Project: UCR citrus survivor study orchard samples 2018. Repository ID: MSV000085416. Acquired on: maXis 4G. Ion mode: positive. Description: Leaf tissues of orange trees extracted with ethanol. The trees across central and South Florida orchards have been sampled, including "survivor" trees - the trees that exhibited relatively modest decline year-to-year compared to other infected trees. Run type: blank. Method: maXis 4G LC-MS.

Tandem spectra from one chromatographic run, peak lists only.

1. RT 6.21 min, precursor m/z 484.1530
{"m_z": [163.0777,175.0420,189.0566,213.0554,217.0743,228.9674,229.0458,229.0856,231.1045,243.1009,249.0218,251.0657,252.0714,253.0728,256.1429,257.0660,259.0957,260.1043,264.1066,265.0799,266.0740,276.0815,346.0622,369.1145,372.1106,378.1393,379.0884,380.0877], "rel": [72,176,100,74,86,80,84,196,74,147,82,96,133,123,90,92,1000,143,96,82,143,102,74,194,82,86,94,94]}

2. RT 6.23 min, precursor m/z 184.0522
{"m_z": [77.0429,97.0657,97.9338,97.9618,100.9285,113.9646,114.9915,123.0812,125.0557,128.9386,130.0422,134.0196,141.9557,143.0296,143.9968,147.0146,152.0735,159.9664,161.0356,161.0998,161.9650,165.0546,170.0406,171.0407,173.0444,176.0287,179.0466,182.0548], "rel": [198,111,138,119,134,261,162,134,119,103,119,123,348,221,300,190,138,245,1000,186,111,289,901,150,146,115,802,336]}

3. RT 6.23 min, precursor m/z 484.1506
{"m_z": [159.0367,162.9221,174.0308,188.9355,217.0477,229.0490,229.0904,244.0780,251.0586,252.0640,253.0747,257.0838,259.0962,266.0683,274.0833,275.0729,286.9785,293.1509,303.0627,316.0118,368.6701,369.0923,370.0857,370.2991,378.1203,388.1237,433.1575,466.0610], "rel": [102,181,118,102,102,134,220,178,194,196,154,115,1000,110,118,110,99,102,217,123,128,173,191,123,128,194,107,123]}

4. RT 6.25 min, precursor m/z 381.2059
{"m_z": [80.9494,121.0333,153.0559,171.1190,189.0535,191.0692,202.0245,212.0276,213.0562,213.7970,229.0448,229.0839,245.0371,271.1291,275.0760,295.1301,313.1435,319.9785,330.8487,333.0840,341.0404,350.0459,361.2411,362.1189,371.1045,371.2142,372.1123,381.2070], "rel": [133,77,77,105,96,90,79,96,142,118,83,173,79,101,129,81,549,96,79,101,96,90,81,90,1000,81,129,223]}

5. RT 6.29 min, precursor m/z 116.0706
{"m_z": [115.9609,116.0475,116.0707,116.1084], "rel": [125,59,1000,121]}

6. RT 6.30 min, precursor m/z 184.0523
{"m_z": [123.1175,126.0582,130.0149,134.0218,141.9582,142.0432,143.0228,143.1403,151.0396,152.0321,153.0743,155.0882,156.1418,157.0641,159.9732,160.9225,161.0365,161.9693,162.0397,163.0318,163.1132,164.0422,170.0414,173.0494,178.0558,178.9625,178.9907,182.0485], "rel": [83,57,94,195,143,64,87,83,60,136,48,80,64,64,207,78,1000,69,76,69,85,76,678,172,85,94,76,255]}

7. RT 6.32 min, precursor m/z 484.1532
{"m_z": [159.0478,189.0540,191.0421,201.0545,209.0800,213.0546,229.0822,238.0786,243.0767,243.1041,244.0135,244.1019,252.0723,253.0834,253.1422,255.2457,256.0833,259.0994,270.0861,273.0821,282.0815,326.1595,348.0633,369.1146,370.0825,378.1118,379.1166,470.1011], "rel": [158,476,170,190,129,206,132,138,125,351,125,138,241,473,125,148,122,1000,164,125,164,122,135,334,145,164,280,138]}

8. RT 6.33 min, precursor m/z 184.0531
{"m_z": [84.9576,91.0521,106.9968,113.9600,126.9696,141.9615,143.0257,143.9621,151.0458,152.0321,153.0677,156.1398,156.8936,156.9845,159.9682,160.9669,161.0372,164.0396,165.0714,167.0891,169.0531,170.0422,172.9702,173.0496,177.0463,179.0464,182.0505,184.0528], "rel": [181,118,207,186,131,308,181,160,177,274,139,430,190,139,764,135,818,207,127,143,135,1000,203,156,160,574,692,219]}

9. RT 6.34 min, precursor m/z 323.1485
{"m_z": [130.9980,159.1211,173.0141,180.0654,187.0187,201.0450,203.1838,209.1926,213.0518,217.0522,227.0668,239.0749,240.9489,241.0516,253.0912,271.0975,281.0790,282.0852,285.1237,290.0754,291.1151,293.2694,297.1117,299.0930,303.0155,311.1313,321.1483,323.1458], "rel": [152,156,133,130,111,152,111,104,133,122,230,115,107,193,182,170,1000,696,122,107,226,119,415,322,107,119,237,470]}

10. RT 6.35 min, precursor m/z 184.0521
{"m_z": [84.9649,101.0097,117.9852,128.0611,136.0477,142.0456,143.0244,144.1911,144.9818,145.0102,152.0340,154.0243,154.0746,155.0653,155.0866,159.9709,161.0354,164.0395,165.0894,170.0418,172.0342,173.0533,175.0352,178.0583,179.0445,179.9876,181.0300,182.0491], "rel": [88,78,91,78,93,91,78,78,73,70,166,117,96,91,78,334,365,187,67,1000,168,130,73,73,456,70,111,378]}

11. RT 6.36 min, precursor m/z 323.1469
{"m_z": [121.1076,128.9848,145.0643,155.0852,177.0468,211.0753,215.0340,219.1706,227.0641,240.0752,241.0915,269.0811,271.0911,272.0295,272.0698,281.0480,281.0793,282.0608,282.0851,290.0733,290.9867,291.0765,297.1117,297.1450,299.0899,299.3242,301.9580,323.1494], "rel": [97,63,67,87,65,119,77,89,67,95,188,69,194,75,190,115,1000,79,141,77,91,79,99,81,137,69,103,793]}

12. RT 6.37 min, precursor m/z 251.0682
{"m_z": [123.0389,127.0035,145.1006,166.0828,178.0717,189.0271,193.1942,209.1125,225.0331,245.0249,251.0670], "rel": [83,72,68,66,58,45,45,60,76,50,1000]}

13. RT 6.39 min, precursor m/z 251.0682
{"m_z": [95.0856,99.0813,113.0598,117.0933,155.9737,195.0664,196.1075,197.0630,207.1414,212.0692,214.0575,219.0610,222.9515,243.0964,251.0676], "rel": [34,51,30,50,46,31,44,33,33,35,31,34,48,43,1000]}

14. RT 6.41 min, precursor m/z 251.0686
{"m_z": [120.0427,154.0581,169.0560,211.0931,217.7901,230.9415,249.1833,251.0679], "rel": [24,67,74,50,30,69,52,1000]}

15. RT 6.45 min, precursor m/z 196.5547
{"m_z": [106.0248,112.9775,132.0135,133.0408,134.0187,142.0414,143.0253,147.0380,152.0338,153.0643,153.8736,155.0864,157.0943,157.8996,159.0836,161.0357,164.0401,166.8365,168.0543,169.1406,170.0402,173.0395,173.9855,175.0453,179.0442,180.0498,182.0422,193.0562], "rel": [49,44,57,95,62,42,253,43,371,82,44,57,42,50,47,680,74,61,77,47,1000,72,61,68,179,44,57,203]}

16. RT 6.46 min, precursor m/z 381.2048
{"m_z": [105.0715,140.9539,154.0707,169.0670,175.0361,213.0585,229.0480,229.0859,241.0509,246.0932,247.0548,253.0125,257.0768,264.9349,266.0717,269.0737,272.1066,280.0916,289.0354,295.1907,303.0597,304.0641,313.1450,314.1464,362.1037,371.1032,372.1033,379.1445], "rel": [178,129,224,159,125,186,333,318,182,125,133,136,432,151,485,125,159,155,136,125,174,125,678,591,587,1000,163,136]}

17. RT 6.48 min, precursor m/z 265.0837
{"m_z": [84.9603,113.0611,127.0261,149.0465,151.0596,155.0842,177.0470,178.0712,183.0591,187.0241,194.9041,205.0778,218.0721,221.1277,227.0959,232.1604,236.0606,240.9462,244.0727,245.0185,245.0998,247.0065,257.0247,259.0940,263.1642,265.0852], "rel": [65,68,63,56,65,43,63,66,60,58,58,112,46,48,61,44,56,56,112,104,29,55,53,32,44,1000]}

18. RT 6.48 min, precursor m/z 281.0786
{"m_z": [139.0106,141.0207,146.9949,149.1320,163.0268,177.0869,200.0148,205.1244,229.0879,238.1011,243.9720,247.0192,249.0824,258.0172,260.0977,267.0885,269.0128,281.0811], "rel": [92,57,55,86,73,75,67,49,57,55,45,63,167,41,61,69,88,1000]}

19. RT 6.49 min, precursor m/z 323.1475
{"m_z": [155.0844,157.0649,191.0767,195.0381,211.0786,215.9455,219.0783,224.0790,225.0930,227.0656,229.0496,229.0910,241.0491,245.0693,247.0543,253.0834,253.1208,255.0631,271.0979,281.0784,282.0810,285.0432,290.0765,294.0783,297.1091,311.1102,321.1521,323.1476], "rel": [100,95,83,73,166,70,73,66,71,115,87,95,194,66,73,131,73,160,100,1000,372,115,109,122,114,126,122,304]}

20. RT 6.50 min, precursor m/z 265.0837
{"m_z": [99.0465,131.0510,134.0617,135.1184,140.9842,149.0228,151.0582,155.0460,159.0395,167.1015,175.0309,177.0414,179.1049,182.0453,195.0509,200.0607,201.0161,218.0763,219.0681,223.0953,248.0895], "rel": [783,718,609,696,478,478,848,957,696,1000,674,652,848,631,631,392,522,783,696,848,609]}

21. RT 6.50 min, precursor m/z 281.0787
{"m_z": [107.0857,119.0865,128.1185,157.1022,165.1269,167.1475,171.0285,199.0879,207.1067,211.0787,220.9413,222.9458,223.2005,236.0804,241.1294,242.9438,246.1218,267.0281,267.0885,273.1473,279.0612,279.2036,281.0804], "rel": [93,65,93,40,80,70,120,105,115,50,80,70,75,80,93,75,53,45,98,95,80,108,1000]}

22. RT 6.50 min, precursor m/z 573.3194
{"m_z": [81.0319,82.0345,125.0606,135.1171,163.1481,229.0811,243.1718,264.8728,270.0018,295.1156,311.0711,331.0426,345.0598,345.2397,346.2469,349.1393,361.0476,370.1993,372.0421,379.0765,420.0100,457.1617,462.9363,463.2845,475.2192,549.1021,550.0974,571.0975], "rel": [105,46,177,40,41,45,216,40,48,51,41,41,60,1000,203,565,40,48,40,40,41,44,48,43,43,64,67,41]}

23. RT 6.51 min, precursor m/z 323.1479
{"m_z": [115.0571,123.0836,182.0490,183.0809,205.0454,211.1122,215.0554,219.0870,229.0537,231.0691,239.0736,241.0540,243.1080,253.1360,255.0704,263.0635,272.0688,281.0793,282.0892,291.1411,294.0784,297.1162,299.0909,300.0857,302.0856,309.0950,321.1348,323.1474], "rel": [73,88,73,102,85,92,75,73,73,123,144,104,85,83,85,108,108,1000,73,75,500,202,196,144,75,77,221,596]}

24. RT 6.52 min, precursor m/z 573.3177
{"m_z": [81.0309,97.0629,125.0576,132.9459,133.1024,148.8079,157.0148,163.1486,181.0873,183.0951,217.0746,220.9502,243.1712,267.0409,321.0558,331.0528,345.2408,346.2436,347.2396,348.9994,349.1433,350.1373,361.1093,367.1588,370.0422,401.1281,435.0618,571.2996], "rel": [222,59,160,55,60,76,59,65,60,122,57,71,384,55,59,57,1000,372,122,76,670,94,59,90,74,57,57,67]}

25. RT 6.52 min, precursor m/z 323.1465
{"m_z": [123.0439,124.1190,143.0266,182.0730,197.0624,210.0691,211.0752,212.0788,213.0908,239.0751,241.0502,255.0602,266.0849,267.0335,281.0786,281.1415,283.0933,294.0721,295.0706,297.1140,299.0917,300.0934,303.0579,310.1039,311.0938,318.0045,321.1445,323.1432], "rel": [57,57,54,57,72,78,88,65,70,81,237,115,140,65,1000,57,68,215,91,81,88,121,62,61,92,59,135,522]}

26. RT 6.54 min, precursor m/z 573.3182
{"m_z": [81.0310,109.1047,119.0833,125.0578,139.0710,163.1456,177.0439,222.0957,243.1700,250.8632,251.0663,252.0710,253.1111,261.1798,276.9938,288.9273,312.1965,332.0424,339.0329,341.0392,343.1420,345.0736,345.2412,346.2455,349.1418,350.1399,371.1044,427.0817], "rel": [114,37,41,352,44,38,74,50,271,43,109,38,52,89,43,55,46,44,65,57,47,54,1000,310,583,100,54,45]}

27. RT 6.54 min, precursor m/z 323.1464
{"m_z": [109.0960,121.1013,145.0656,147.0391,154.0720,159.1211,171.0320,211.0710,213.0495,225.0900,228.1066,239.0816,241.0521,254.0306,254.1242,255.0651,271.0954,274.9248,279.0889,281.0762,282.0848,283.0948,294.0755,295.0823,299.0877,308.1781,311.0717,323.1507], "rel": [55,63,56,63,83,61,56,60,107,55,53,69,133,64,69,116,78,56,58,1000,187,53,180,92,293,60,60,295]}

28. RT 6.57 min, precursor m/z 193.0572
{"m_z": [120.0219,121.0973,124.0365,125.9656,128.0609,134.1099,135.0422,139.0142,143.0276,145.0350,145.0667,152.0285,152.9510,155.0873,160.0426,161.0361,170.0415,170.9631,178.0261,179.0471,182.0532,183.9323,184.0498,193.0564], "rel": [341,206,254,119,333,302,1000,373,421,246,373,540,294,405,341,889,920,198,230,770,262,222,428,413]}

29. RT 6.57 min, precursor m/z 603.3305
{"m_z": [81.0315,96.0893,125.0596,159.0340,163.1510,183.1015,205.0587,228.0731,230.0655,231.0791,243.1734,244.1747,252.0702,266.0642,281.0790,291.9628,345.2431,346.2416,349.1413,350.1439,377.0952,386.1089,387.1111,388.1032,435.1256,491.1452,504.1454,569.3754], "rel": [245,78,169,64,76,71,56,69,69,56,406,106,53,135,166,57,1000,249,522,68,59,215,57,57,54,69,60,57]}

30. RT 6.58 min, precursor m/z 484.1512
{"m_z": [109.0264,113.0651,132.0597,168.0583,201.0417,213.0533,217.0823,225.1153,227.0429,241.1458,243.1063,251.0679,251.1271,252.0769,259.0964,265.0835,274.0829,292.0965,303.0593,316.0303,321.0616,349.0758,369.2933,378.1218,379.0866,379.1259,449.0214,463.1879], "rel": [110,110,116,197,116,275,145,145,107,104,107,125,101,429,1000,188,104,113,214,154,101,110,99,119,130,278,133,101]}

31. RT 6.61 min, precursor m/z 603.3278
{"m_z": [81.0316,125.0555,144.9936,183.0992,203.1753,229.0865,243.1719,244.1716,262.1868,267.0368,272.0724,279.1155,281.0776,281.1346,293.2926,297.1322,303.0482,345.2028,345.2387,346.2454,346.8818,347.2596,349.1423,356.9805,369.0985,375.0575,471.1412,491.1462], "rel": [156,213,48,49,48,73,298,79,53,55,114,57,64,48,61,47,60,75,1000,164,50,49,367,48,48,79,48,48]}

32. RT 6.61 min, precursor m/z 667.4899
{"m_z": [81.0324,81.0709,95.0842,105.0708,125.0570,161.1340,243.1725,251.0811,256.0517,284.1454,291.1140,301.0474,318.9862,322.8877,327.0552,331.2229,343.0896,345.2426,346.2513,349.1436,417.1441,417.9604,438.1985,515.6249,521.5061,600.9488,608.4864,609.3300], "rel": [294,94,94,144,307,108,543,131,92,94,129,108,92,92,110,113,152,1000,310,354,100,121,102,121,100,110,97,94]}

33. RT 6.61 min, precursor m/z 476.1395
{"m_z": [147.1197,159.0426,169.0074,175.0347,213.0597,229.0850,230.0920,233.1178,245.0660,245.1119,248.0872,250.9917,251.0269,251.0689,252.0714,268.9399,269.0774,275.0718,277.1216,287.0914,303.0529,335.9931,354.0213,371.1069,371.7904,372.1108,380.1158,474.2499], "rel": [18,41,20,17,22,174,34,30,17,39,17,22,27,1000,86,17,180,39,17,22,25,16,23,74,20,17,18,18]}

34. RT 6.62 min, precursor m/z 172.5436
{"m_z": [113.0582,118.9696,125.9853,131.0520,132.0033,142.0857,147.9924,150.0129,152.0291,155.9754,162.0394,167.9496,170.0424,171.0413], "rel": [121,135,106,128,199,99,199,436,312,82,53,85,1000,131]}

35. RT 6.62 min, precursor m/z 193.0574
{"m_z": [109.9252,116.0009,116.9622,129.0250,131.9657,134.0236,135.0449,138.0325,143.0255,149.0598,149.9855,150.0250,152.0320,153.0740,155.0880,156.0456,161.0384,168.0568,170.0431,170.0744,175.0365,178.0639,179.0540,182.0365,186.2315,190.0611,190.2108,193.0589], "rel": [99,122,113,169,117,160,366,352,634,329,99,164,291,174,141,178,1000,188,211,183,169,282,239,155,150,150,52,394]}

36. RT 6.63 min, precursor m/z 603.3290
{"m_z": [81.0308,125.0585,135.1158,213.0536,229.0934,235.0538,243.1733,244.1762,248.0728,279.1061,281.0761,282.0792,283.0928,315.0520,329.0954,345.2414,346.2408,349.1455,350.1508,361.2419,365.0296,378.0424,385.9591,386.1080,395.1158,426.1288,487.6512,491.1470], "rel": [261,259,72,107,50,46,346,61,50,45,243,67,46,46,51,1000,245,309,85,46,45,67,54,68,53,55,54,154]}

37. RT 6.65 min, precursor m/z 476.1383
{"m_z": [152.9489,153.1398,155.0820,173.0994,183.0134,183.0402,185.0626,187.0384,219.1472,229.0866,232.8358,245.1277,248.0637,251.0686,252.0732,257.0656,266.0795,269.0812,270.0827,271.8324,275.0770,307.1081,362.0996,363.0982,367.0667,371.1106,372.1062,394.1298], "rel": [39,33,35,42,37,36,39,38,41,151,47,83,48,1000,293,53,100,260,39,44,76,38,62,41,34,269,50,38]}

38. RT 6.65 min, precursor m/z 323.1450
{"m_z": [123.0837,128.0629,133.1073,137.0701,163.1476,187.0388,189.8909,193.0329,211.0722,225.0957,227.0676,241.0495,253.0885,255.0682,259.0942,267.0393,270.0877,271.0974,281.0784,281.1479,282.0894,283.1662,290.0784,290.1420,299.0900,300.0909,321.1523,323.1484], "rel": [135,100,132,105,90,83,83,100,117,83,127,210,88,175,152,97,105,323,1000,85,188,83,145,105,495,190,160,737]}

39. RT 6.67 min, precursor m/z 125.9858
{"m_z": [84.9594,111.9901,120.9989,122.0727], "rel": [1000,123,112,105]}

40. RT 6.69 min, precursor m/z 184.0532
{"m_z": [97.9674,113.9641,115.0504,130.0131,130.9662,134.0495,141.9649,143.0281,145.0232,148.0475,148.9886,150.0230,152.0309,153.0750,154.1801,155.9743,156.0546,156.1407,161.0358,161.1714,165.0787,170.0423,173.0420,174.9958,178.0598,179.0465,180.0461,182.0493], "rel": [312,401,162,146,138,142,146,287,150,170,194,182,506,125,146,154,125,235,1000,154,202,692,162,150,170,413,146,587]}

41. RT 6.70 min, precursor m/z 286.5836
{"m_z": [97.9681,129.0680,131.0005,141.0705,143.0274,155.0818,169.0816,170.0413,173.0581,174.9617,181.0768,187.0363,197.0748,212.0806,222.9033,223.9792,229.0864,230.0803,236.0524,244.0346,244.1420,248.0621,257.0434,263.0441,266.0742,275.0714,275.1943,283.0922], "rel": [116,182,142,120,120,293,133,138,138,151,164,142,138,147,116,142,1000,258,196,173,142,182,213,124,964,795,164,231]}

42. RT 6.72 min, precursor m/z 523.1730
{"m_z": [159.0332,163.1439,239.0627,257.0667,263.8375,265.0835,266.0486,266.0883,267.1013,269.0811,281.0822,282.0783,285.1058,293.1403,297.0503,297.9316,299.0850,306.0981,342.9016,358.1593,369.1794,380.0984,387.1260,388.1072,405.1262,408.1169,464.2192,485.5515], "rel": [86,54,54,59,71,1000,78,99,131,66,350,98,119,65,80,59,114,68,77,56,56,60,57,96,66,54,60,59]}

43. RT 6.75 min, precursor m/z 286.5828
{"m_z": [80.0603,90.9762,121.1034,125.0981,134.0179,139.1148,140.9886,142.0598,149.0548,170.0580,175.0425,183.0785,187.0406,199.9935,202.8368,213.0595,229.0877,230.0858,243.0077,245.1201,246.0852,257.0647,259.0602,266.0730,266.1888,274.0777,275.0734,285.0444], "rel": [122,61,61,66,79,86,91,73,79,88,73,77,82,70,61,100,1000,86,100,100,68,179,77,762,95,73,277,172]}

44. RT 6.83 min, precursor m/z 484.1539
{"m_z": [119.0807,147.0737,153.0661,159.0359,161.0632,169.0158,188.9144,190.9411,205.0375,217.0585,222.0783,225.1157,229.0837,243.0967,252.0661,255.0631,259.0991,263.1310,264.7113,274.0867,297.0488,346.0663,365.1492,370.2580,372.1012,378.1147,455.5428,481.2656], "rel": [144,152,148,140,183,160,144,152,148,226,140,163,436,307,167,362,1000,144,198,195,148,148,167,187,152,272,160,206]}

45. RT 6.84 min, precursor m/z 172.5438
{"m_z": [90.9751,98.9882,100.9918,101.0728,109.0997,114.0686,130.0470,131.9308,132.0037,141.0684,144.0019,144.9810,145.9998,146.8213,148.0192,150.0149,155.1094,159.0669,161.0333,170.0470,171.0375], "rel": [50,149,171,171,261,180,113,149,455,50,180,99,252,144,158,1000,99,122,450,351,158]}

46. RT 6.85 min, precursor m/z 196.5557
{"m_z": [129.0702,131.0084,134.0218,137.0925,137.1337,143.0239,146.0007,150.0159,151.1870,152.0314,153.1743,154.0691,155.0362,155.0877,156.0505,157.0651,159.0317,161.0368,162.1000,169.8665,170.0415,172.0381,173.0453,179.0462,182.0469,184.0549,191.0589,194.0487], "rel": [51,70,111,47,62,252,62,59,45,554,68,48,55,48,56,73,46,1000,60,51,938,46,143,323,87,59,97,59]}

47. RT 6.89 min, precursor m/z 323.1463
{"m_z": [109.0993,157.1222,173.0483,177.0531,183.0803,188.9897,194.0744,213.0503,214.0636,229.0869,239.0696,241.0479,249.0911,273.0693,280.1331,280.9415,280.9975,281.0792,282.0800,290.0659,290.0826,297.1070,299.0886,302.0948,305.1330,321.0194,321.1586,323.1447], "rel": [63,65,70,72,68,70,65,94,72,129,105,111,70,83,85,65,70,1000,402,76,92,74,142,85,81,65,85,280]}

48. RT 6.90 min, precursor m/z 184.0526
{"m_z": [94.0284,97.9665,112.9569,123.0379,123.0753,124.0364,133.0405,138.0912,141.9576,151.0079,151.0416,152.0302,155.0843,156.0522,156.9902,160.0442,161.0357,161.1907,166.9783,170.0401,170.0672,172.0878,178.0597,179.0488,180.1247,181.9936,182.0567,184.0490], "rel": [109,105,180,169,124,147,177,109,590,162,188,542,132,120,147,117,906,120,128,1000,124,158,154,248,135,132,297,237]}

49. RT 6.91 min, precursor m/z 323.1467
{"m_z": [123.1142,135.1191,145.0995,155.0593,160.0271,189.0544,215.0693,217.0523,219.1853,232.9918,239.0670,241.0500,244.1028,259.0992,265.0931,271.0249,273.0787,281.0757,282.0783,283.8507,285.1151,290.0769,291.0960,292.0352,299.0905,313.1052,321.2432,323.1481], "rel": [82,111,111,93,95,85,101,106,116,82,217,116,85,162,147,126,93,1000,178,88,88,516,113,95,258,90,90,613]}

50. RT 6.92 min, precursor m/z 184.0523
{"m_z": [95.0507,97.9646,106.0084,125.0937,131.9825,141.9165,141.9562,143.9972,148.9579,148.9807,152.0295,155.0832,155.9771,156.9226,157.0610,159.9707,161.0364,161.0945,162.0088,164.0362,166.0718,166.9793,170.0419,173.0598,179.0461,182.0514], "rel": [127,78,117,113,99,85,283,127,127,117,350,191,102,102,88,480,1000,152,304,173,95,117,682,184,226,180]}

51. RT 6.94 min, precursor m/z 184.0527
{"m_z": [84.9590,95.0879,124.1145,131.9751,132.9687,134.0181,141.9373,141.9627,142.1576,152.0268,157.0641,159.0437,159.9716,160.9265,161.0360,167.1455,169.0457,169.0626,170.0411,178.0501,179.0396,181.0499], "rel": [717,326,196,272,272,380,424,1000,370,467,261,228,652,283,337,261,272,446,457,707,489,283]}
